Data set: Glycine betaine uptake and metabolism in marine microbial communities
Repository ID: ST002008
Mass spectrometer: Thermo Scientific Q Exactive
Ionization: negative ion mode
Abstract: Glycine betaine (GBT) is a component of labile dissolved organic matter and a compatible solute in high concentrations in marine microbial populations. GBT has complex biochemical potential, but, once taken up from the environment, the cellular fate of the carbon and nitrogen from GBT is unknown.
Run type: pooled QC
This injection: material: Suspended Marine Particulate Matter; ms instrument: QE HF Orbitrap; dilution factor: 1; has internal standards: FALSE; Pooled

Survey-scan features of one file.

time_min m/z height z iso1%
8.42 109.040 9.9e5 - -
8.55 94.924 1.2e6 - -
8.64 132.867 1.1e6 - -
8.66 92.927 1.7e6 - -
8.69 61.987 1.6e6 - -
8.69 94.924 1.3e6 - -
8.72 153.039 1.6e6 1 6
8.78 92.927 1.6e6 - -
8.83 132.056 1.1e6 1 8
8.88 106.040 7.3e6 1 5
8.88 83.024 1.4e6 - -
8.91 94.924 1.1e6 - -
8.92 61.987 1.9e6 - -
8.97 155.001 2.0e6 - -
9.06 107.035 1.5e6 - -
9.08 61.987 1.8e6 - -
9.24 61.987 2.1e6 - -
9.36 61.987 2.2e6 - -
9.44 72.942 1.3e6 - -
9.45 70.945 1.5e6 - -
9.56 96.969 1.1e7 - -
9.56 98.966 4.7e6 - -
9.58 154.017 2.2e6 1 4
9.58 167.012 1.7e6 - -
9.58 92.927 1.6e6 - -
9.58 94.924 1.2e6 - -
9.59 130.888 6.1e6 1 11
9.59 128.891 4.9e6 1 13
9.61 132.867 1.1e6 - -
9.63 155.910 1.1e6 - -
9.64 170.832 2.3e6 - -
9.64 168.835 1.3e6 - -
9.64 172.829 1.2e6 - -
9.64 169.833 1.2e6 - -
9.71 135.029 1.5e6 - -
9.71 60.967 1.2e6 - -
9.71 61.017 1.0e6 - -
9.72 61.987 2.5e6 - -
9.74 167.020 1.0e6 - -
9.77 135.029 2.4e6 1 7
9.77 60.983 1.4e6 - -
9.80 61.001 1.3e6 - -
9.86 60.983 1.2e6 - -
9.88 253.093 1.5e6 1 10
9.94 60.983 1.3e6 - -
9.96 106.040 6.1e6 - -
9.96 107.035 1.8e6 - -
9.96 109.040 1.3e6 - -
9.96 132.056 1.2e6 - -
9.99 60.967 1.3e6 - -
10.02 115.002 3.5e6 1 7
10.04 61.000 1.5e6 - -
10.08 60.983 1.4e6 - -
10.11 60.967 1.1e6 - -
10.20 245.043 1.9e6 - -
10.22 145.051 1.2e6 - -
10.32 61.987 2.6e6 - -
10.32 98.966 1.1e6 - -
10.34 106.040 1.3e7 1 5
10.34 107.035 4.5e6 - -
10.34 83.024 2.9e6 - -
10.34 109.040 2.9e6 - -
10.34 132.056 2.7e6 - -
10.34 145.051 2.0e6 - -
10.34 91.029 1.5e6 - -
10.34 92.024 1.2e6 - -
10.34 121.051 1.1e6 - -
10.34 136.051 1.1e6 - -
10.34 65.013 1.1e6 - -
10.34 131.035 1.0e6 - -
10.34 163.062 9.9e5 - -
10.37 124.006 6.7e6 - -
10.43 181.071 1.0e6 - -
10.46 128.031 1.6e6 - -
10.49 61.001 1.5e6 - -
10.52 253.093 1.7e6 1 14
10.55 60.988 6.9e6 - -
10.60 106.040 6.3e6 1 5
10.60 107.035 2.1e6 - -
10.60 132.056 1.4e6 - -
10.60 61.017 1.1e6 - -
10.66 60.983 1.3e6 - -
10.66 60.967 1.1e6 - -
10.69 61.987 2.4e6 - -
10.72 94.979 1.6e7 - -
10.73 154.946 2.2e6 - -
10.73 109.040 1.5e6 - -
10.73 60.983 1.4e6 - -
10.73 132.056 1.0e6 - -
10.75 106.040 6.5e6 - -
10.75 172.957 5.9e6 - -
10.75 107.035 1.9e6 - -
10.78 76.969 1.4e6 - -
10.81 62.996 7.9e6 - -
10.81 60.983 1.5e6 - -
10.86 165.018 1.1e7 1 8
10.87 121.028 3.9e6 1 6
10.95 60.996 6.8e6 - -
10.96 60.983 1.4e6 - -
11.03 132.056 2.0e6 - -
